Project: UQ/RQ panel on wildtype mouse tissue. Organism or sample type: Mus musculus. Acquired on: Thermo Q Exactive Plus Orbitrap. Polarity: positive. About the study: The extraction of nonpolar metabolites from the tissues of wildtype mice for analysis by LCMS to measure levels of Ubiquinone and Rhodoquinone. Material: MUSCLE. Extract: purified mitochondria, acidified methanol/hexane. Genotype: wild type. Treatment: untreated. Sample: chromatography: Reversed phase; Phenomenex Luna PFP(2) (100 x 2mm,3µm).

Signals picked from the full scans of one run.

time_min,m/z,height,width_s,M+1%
4.65,924.269,1.4e5,3,80
4.65,906.712,1.2e5,12,71
4.65,778.687,1.1e5,4,-
4.65,920.732,8.7e4,17,62
4.65,861.620,8.7e4,3,-
4.65,934.744,7.4e4,3,75
4.66,732.491,2.4e5,2,-
4.66,618.566,1.4e5,2,-
4.66,724.506,1.4e5,5,-
4.66,676.612,7.1e4,7,-
4.66,689.503,7.1e4,3,-
4.66,861.629,6.8e4,5,-
4.67,623.386,7.4e5,4,39
4.67,828.694,1.8e5,9,54
4.67,625.476,1.7e5,3,46
4.67,798.367,1.7e5,6,69
4.67,811.347,7.1e4,6,144
4.67,725.497,5.8e4,4,-
4.67,873.727,5.7e4,4,-
4.68,797.377,2.0e5,5,-
4.68,814.643,1.6e5,7,-
4.68,796.372,1.4e5,5,-
4.68,766.376,1.3e5,4,57
4.68,773.440,8.7e4,25,-
4.69,762.555,6.8e5,7,56
4.69,733.431,4.0e5,3,76
4.69,975.768,3.1e5,6,74
4.69,680.234,2.5e5,5,51
4.69,663.889,1.5e5,3,-
4.69,752.949,1.2e5,3,-
4.69,708.251,1.1e5,7,-
4.69,662.952,9.9e4,3,-
4.69,776.557,7.6e4,8,-
4.69,664.824,5.6e4,3,-
4.70,663.454,1.7e8,4,46
4.70,680.479,4.0e7,5,47
4.70,708.510,1.4e7,6,49
4.70,685.433,9.9e6,4,48
4.70,701.408,8.6e6,3,47
4.70,736.541,7.8e6,5,51
4.70,607.390,6.1e6,3,41
4.70,726.460,1.9e6,3,47
4.70,750.521,1.5e6,7,59
4.70,663.688,1.2e6,3,48
4.70,663.220,1.1e6,4,46
4.70,792.601,8.8e5,5,57
4.70,731.490,6.1e5,9,-
4.70,732.939,5.3e5,4,57
4.70,663.756,3.9e5,3,48
4.70,663.152,3.6e5,4,49
4.70,722.513,3.0e5,7,53
4.70,806.405,2.4e5,5,-
4.70,663.087,1.9e5,3,63
4.70,663.821,1.9e5,4,93
4.70,819.595,1.8e5,3,44
4.70,753.953,1.4e5,3,-
4.70,663.955,1.2e5,3,40
4.70,712.925,1.1e5,3,-
4.70,633.417,1.1e5,4,-
4.70,708.767,9.5e4,7,-
4.70,606.388,8.7e4,3,-
4.70,845.621,8.7e4,4,-
4.70,681.676,8.6e4,5,-
4.70,721.504,7.9e4,8,-
4.70,713.436,7.7e4,5,-
4.70,817.464,6.2e4,11,-
4.70,682.359,6.0e4,3,-
4.70,765.384,5.9e4,4,-
4.71,836.567,4.0e5,6,69
4.71,807.404,3.0e5,5,80
4.71,680.723,2.4e5,5,58
4.71,813.710,1.8e5,3,-
4.71,840.656,7.0e4,3,-
4.71,694.486,6.7e4,7,-
4.71,845.612,5.8e4,7,-
4.72,812.696,3.8e5,5,-
4.72,814.632,1.9e5,3,-
4.72,892.693,1.4e5,7,-
4.72,794.687,1.2e5,2,-
4.72,706.497,1.1e5,7,-
4.72,775.557,1.1e5,8,-
4.72,734.650,7.5e4,3,68
4.72,810.361,5.3e4,6,-
4.73,774.560,1.1e5,6,-
4.73,815.653,1.1e5,14,-
4.73,796.537,6.1e4,9,-
4.74,732.495,2.9e5,4,-
4.74,632.575,1.8e5,4,41
4.74,861.623,8.4e4,4,-
4.74,766.535,7.5e4,11,-
4.74,679.461,6.9e4,10,-
4.74,937.768,6.1e4,2,-
4.75,833.592,1.8e5,8,-
4.75,614.479,8.3e4,7,30
4.75,907.711,8.0e4,10,68
4.75,600.557,6.7e4,4,-
4.76,613.472,9.6e4,4,-
4.76,787.602,8.6e4,4,-
4.76,658.609,8.1e4,3,-
4.76,782.656,8.0e4,4,-
4.76,788.615,7.7e4,6,65
4.77,761.586,2.1e5,4,-
4.77,756.637,1.9e5,4,61
4.77,834.692,1.9e5,7,57
4.77,730.590,1.7e5,3,-
4.77,690.626,1.5e5,4,44
4.77,784.668,9.1e4,4,78
4.77,731.603,7.4e4,2,-
4.77,852.693,6.1e4,8,54
4.78,643.524,1.6e5,3,-
4.78,625.476,1.4e5,5,46
4.78,638.570,1.2e5,2,-
4.78,934.740,9.6e4,5,-
4.78,841.684,6.8e4,4,-
4.78,952.759,6.2e4,5,-
4.78,925.726,6.2e4,5,82
4.78,944.748,6.1e4,6,-
4.78,954.769,6.0e4,4,78
4.78,692.654,5.9e4,9,39
4.79,828.668,1.2e5,3,68
4.79,936.780,1.2e5,6,73
4.79,748.677,1.2e5,5,57
4.79,941.738,1.1e5,4,70
4.79,617.508,8.7e4,2,-
4.79,659.500,8.7e4,3,55
4.79,915.722,7.7e4,4,-
4.79,921.735,7.7e4,9,-
4.79,658.501,6.7e4,4,-
4.79,869.709,6.7e4,32,77
4.79,897.729,6.1e4,10,-
4.79,868.702,5.6e4,8,-
4.79,922.755,5.4e4,8,-
4.79,894.724,5.3e4,7,-
4.80,677.469,2.0e5,4,70
4.80,725.568,1.1e5,2,-
4.80,628.603,1.0e5,4,-
4.80,842.674,9.9e4,9,65
4.80,615.579,9.5e4,9,48
4.80,836.718,7.2e4,7,52
4.80,721.624,6.9e4,3,-
4.80,967.766,6.5e4,4,77
4.80,698.597,6.4e4,3,-
4.80,668.609,6.2e4,4,49
4.80,928.751,5.7e4,7,76
4.80,726.582,5.6e4,2,-
4.80,847.620,5.4e4,8,-
4.81,694.495,1.4e5,3,-
4.81,705.502,7.2e4,4,-
4.81,703.538,6.7e4,5,-
4.81,897.737,5.9e4,31,-
4.82,700.552,1.1e5,5,-
4.83,646.606,2.7e5,5,46
4.83,627.489,2.5e5,3,61
4.83,722.637,1.4e5,4,44
4.83,614.575,1.1e5,4,-
4.83,727.593,9.5e4,7,64
4.83,672.613,6.2e4,4,41
4.83,644.497,5.8e4,135,50
4.84,631.565,8.8e4,8,-
4.84,653.504,8.0e4,5,48
4.84,892.685,6.1e4,6,-
4.84,717.551,5.9e4,7,-
4.84,739.649,5.4e4,5,-
4.85,764.648,2.0e5,3,54
4.85,790.659,2.0e5,4,51
4.85,769.590,1.8e5,4,60
4.85,795.606,1.5e5,4,-
4.85,704.643,1.3e5,5,49
4.85,631.574,8.3e4,7,-
4.85,836.552,7.0e4,6,71
4.86,752.518,9.6e4,7,-
4.87,634.454,7.4e4,301,-
4.87,801.424,6.4e4,3,-
4.88,803.425,5.8e4,3,-
4.88,762.683,5.4e4,6,62
4.88,804.699,5.4e4,6,-
4.91,602.574,2.2e5,4,-
4.91,628.593,9.3e4,4,-
4.91,607.531,6.2e4,5,-
4.92,998.290,2.6e5,3,78
4.92,660.615,1.7e5,5,52
4.92,738.553,8.7e4,5,-
4.92,686.639,7.1e4,4,-
4.93,732.616,3.0e5,3,55
4.95,608.600,2.6e5,6,52
4.95,613.544,1.1e5,4,-
4.95,718.666,5.5e4,6,59
4.96,750.406,2.6e5,4,55
4.96,647.458,1.1e5,3,51
4.96,943.747,7.0e4,7,-
4.96,653.507,6.9e4,5,-
4.96,605.529,5.9e4,17,-
4.96,921.746,5.5e4,8,85
4.97,753.611,7.8e4,2,64
4.97,776.697,6.8e4,3,49
4.97,938.795,6.6e4,5,-
4.97,935.727,6.5e4,11,-
4.97,750.671,6.3e4,6,45
4.97,936.735,6.2e4,10,66
4.97,884.708,5.5e4,18,-
4.98,631.114,2.7e5,4,58
4.98,729.419,1.3e5,9,50
4.98,909.712,8.5e4,12,-
4.98,904.767,6.6e4,9,-
4.98,917.720,6.4e4,5,58
4.98,678.640,5.3e4,7,40
5.00,610.185,7.7e6,4,60
5.00,613.183,1.4e6,4,42
5.00,609.978,5.3e4,4,64
5.02,727.578,2.1e5,2,53
5.02,616.587,2.0e5,6,41
5.02,772.621,1.7e5,5,-
5.02,642.603,8.2e4,5,-
5.02,773.634,7.7e4,3,-
5.02,744.598,5.8e4,6,-
5.02,621.545,5.7e4,4,40
5.02,894.712,5.5e4,19,-
5.03,771.610,2.1e5,5,-
5.03,745.595,1.7e5,6,51
5.03,797.629,1.6e5,6,59
5.03,740.645,1.5e5,6,-
5.03,761.571,6.0e4,6,-
5.03,820.717,5.4e4,4,51
5.04,766.657,2.2e5,6,55
5.04,792.678,1.8e5,4,49
5.04,674.632,7.7e4,5,45
5.05,638.662,1.7e5,13,45
5.06,610.627,5.0e5,15,45
5.06,648.631,4.3e5,4,49
5.06,603.522,3.7e5,16,43
5.06,630.619,3.3e5,5,47
5.06,612.612,1.3e5,76,29
5.06,883.697,6.8e4,16,-
5.06,942.725,6.6e4,7,78
5.06,910.722,6.2e4,12,-
5.06,930.778,5.6e4,9,-
5.07,670.618,5.7e4,4,65
5.08,968.741,6.0e4,7,70
5.10,652.636,9.1e4,15,45
5.11,698.563,1.4e5,4,56
5.11,622.617,1.1e5,6,50
5.12,604.607,6.7e4,6,47
5.14,928.732,7.9e4,4,71
5.14,641.587,5.4e4,10,-
5.17,686.432,8.6e4,5,-
5.17,802.699,7.7e4,4,53
5.17,807.642,5.7e4,4,-
5.18,776.684,7.2e4,4,56
5.18,781.629,6.8e4,4,54
5.18,888.771,5.6e4,10,-
5.19,886.741,5.4e4,14,-
5.22,944.743,9.8e4,10,-
5.22,932.800,5.8e4,10,-
5.22,794.697,5.6e4,6,65
5.23,800.670,8.1e4,5,-
5.23,912.747,8.1e4,22,60
5.24,911.729,9.5e4,15,-
5.24,937.747,7.0e4,14,82
5.24,768.676,5.9e4,7,65
5.24,799.641,5.4e4,6,-
5.25,970.757,1.3e5,7,64
5.25,906.784,8.2e4,10,-
5.25,975.712,7.4e4,7,64
5.25,885.713,6.0e4,40,-
5.25,773.625,5.6e4,6,-
5.27,636.633,1.0e5,14,58
5.28,650.647,1.7e5,6,49
5.28,655.601,9.7e4,7,-
5.28,633.627,7.8e4,6,51
5.28,618.620,6.2e4,7,48
5.28,678.679,5.8e4,14,47
5.30,983.277,6.5e4,39,-
5.32,909.691,5.5e4,29,-
5.33,705.132,1.6e5,4,64
5.33,752.512,5.5e4,246,-
5.34,684.204,4.6e6,4,65
5.36,793.612,2.0e5,4,77
5.36,982.278,1.0e5,33,-
5.38,865.669,6.0e4,6,-
5.38,843.709,5.5e4,10,59
5.39,726.596,1.2e5,4,50
5.39,896.736,1.0e5,10,-
5.39,917.707,9.2e4,6,-
5.39,897.729,7.2e4,12,46
5.39,647.419,6.1e4,6,62
5.39,771.658,6.0e4,6,-
5.40,685.434,1.7e5,14,47
5.40,631.549,1.4e5,12,-
5.40,869.720,1.3e5,12,63
5.40,981.280,1.1e5,38,-
5.40,891.688,1.1e5,5,-
5.40,980.279,1.1e5,41,-
5.40,892.712,1.0e5,6,-
5.40,886.751,8.1e4,6,-
5.40,918.724,7.5e4,10,-
5.40,887.766,5.4e4,4,-
5.41,615.580,9.5e5,13,43
5.41,628.375,2.2e5,5,42
5.41,890.787,7.3e4,14,-
5.42,638.659,1.9e5,14,44
5.42,666.697,5.6e4,11,47
5.43,867.707,8.7e4,17,-
5.43,914.789,6.8e4,8,70
5.44,862.757,8.2e4,9,57
5.44,864.776,5.8e4,12,36
5.45,893.717,1.3e5,15,-
5.45,888.772,9.4e4,9,58
5.47,699.597,2.3e5,5,52
5.47,972.771,1.4e5,8,64
5.47,721.582,9.3e4,5,33
5.47,977.723,8.8e4,9,63
5.48,919.745,1.3e5,6,-
5.48,632.644,8.0e4,9,-
5.49,918.753,1.4e5,7,-
5.49,892.733,1.0e5,6,-
5.49,949.717,6.1e4,7,62
5.50,944.767,1.6e5,7,74
5.51,965.690,6.5e4,5,-
5.51,923.731,6.1e4,7,-
5.55,686.427,8.0e4,54,-
5.55,925.712,6.7e4,9,-
5.57,812.655,3.1e5,6,62
5.57,795.628,2.8e5,5,55
5.57,817.608,1.4e5,6,66
5.58,833.582,1.0e5,5,57
5.59,899.709,1.2e5,7,64
5.59,873.691,7.6e4,10,-
5.60,894.747,2.5e5,20,-
5.60,868.736,1.5e5,12,69
5.60,842.718,8.9e4,11,65
5.67,919.722,8.1e4,11,-
5.68,893.708,1.5e5,10,-
5.68,871.741,1.2e5,10,63
5.68,898.760,6.6e4,17,-
5.69,685.433,1.2e5,6,-
5.69,916.817,7.0e4,6,-
5.69,615.585,6.9e4,71,-
5.70,867.710,8.6e4,6,-
5.70,845.728,5.6e4,9,-
5.72,647.421,1.1e5,5,48
5.72,890.792,8.5e4,22,-
5.72,623.386,5.5e4,4,35
5.73,692.694,9.3e4,7,54
5.73,697.649,6.3e4,8,52
5.78,864.776,5.8e4,22,-
5.79,895.743,2.0e5,23,-
5.83,946.786,2.6e5,6,68
5.83,967.711,1.4e5,4,63
5.83,915.677,1.0e5,7,45
5.84,941.695,1.7e5,7,64
5.84,925.726,1.6e5,7,68
5.84,951.742,1.1e5,6,69
5.85,920.770,3.6e5,8,72
5.87,953.737,6.2e4,10,55
5.88,927.726,1.0e5,14,-
5.93,870.754,4.2e5,10,-
5.93,865.659,1.7e5,7,32
5.93,849.692,1.4e5,7,59
5.93,919.696,1.2e5,8,-
5.93,867.675,6.8e4,9,-
5.94,901.723,3.7e5,7,61
5.94,844.741,2.4e5,8,64
5.94,823.675,6.0e4,7,73
5.95,896.767,6.2e5,8,62
5.95,818.722,9.5e4,7,60
5.95,928.729,5.7e4,13,-
5.96,917.694,3.8e5,6,61
5.96,875.708,2.5e5,9,57
5.96,959.678,5.3e4,9,61
5.97,891.674,2.8e5,9,62
5.98,871.758,2.7e5,10,41
6.00,758.222,2.5e6,7,74
6.02,779.151,1.0e5,7,68
6.16,918.684,6.6e4,17,-
6.17,714.589,5.3e4,10,-
6.26,948.803,1.6e5,7,67
6.26,612.557,8.5e4,9,-
6.27,666.604,1.5e5,21,45
6.27,969.726,9.0e4,7,66
6.27,953.755,8.6e4,8,65
6.27,692.614,6.1e4,20,52
6.28,640.589,3.2e5,28,44
6.28,922.788,2.6e5,8,79
6.28,943.714,1.7e5,6,65
6.28,927.738,1.5e5,7,78
6.30,669.623,1.6e5,44,28
6.30,694.633,8.9e4,42,46
6.30,636.593,5.8e4,39,47
6.31,610.573,1.3e5,16,-
6.35,685.407,9.3e4,4,-
6.36,898.786,6.4e5,9,61
6.36,919.714,4.6e5,8,65
6.36,612.607,6.9e4,18,35
6.36,654.607,5.9e4,38,-
6.36,961.694,5.5e4,9,68
6.37,903.741,7.4e5,7,62
6.37,601.528,5.3e4,5,-
6.39,901.813,5.9e4,9,-
6.40,877.726,7.5e5,8,63
6.40,872.771,6.8e5,9,60
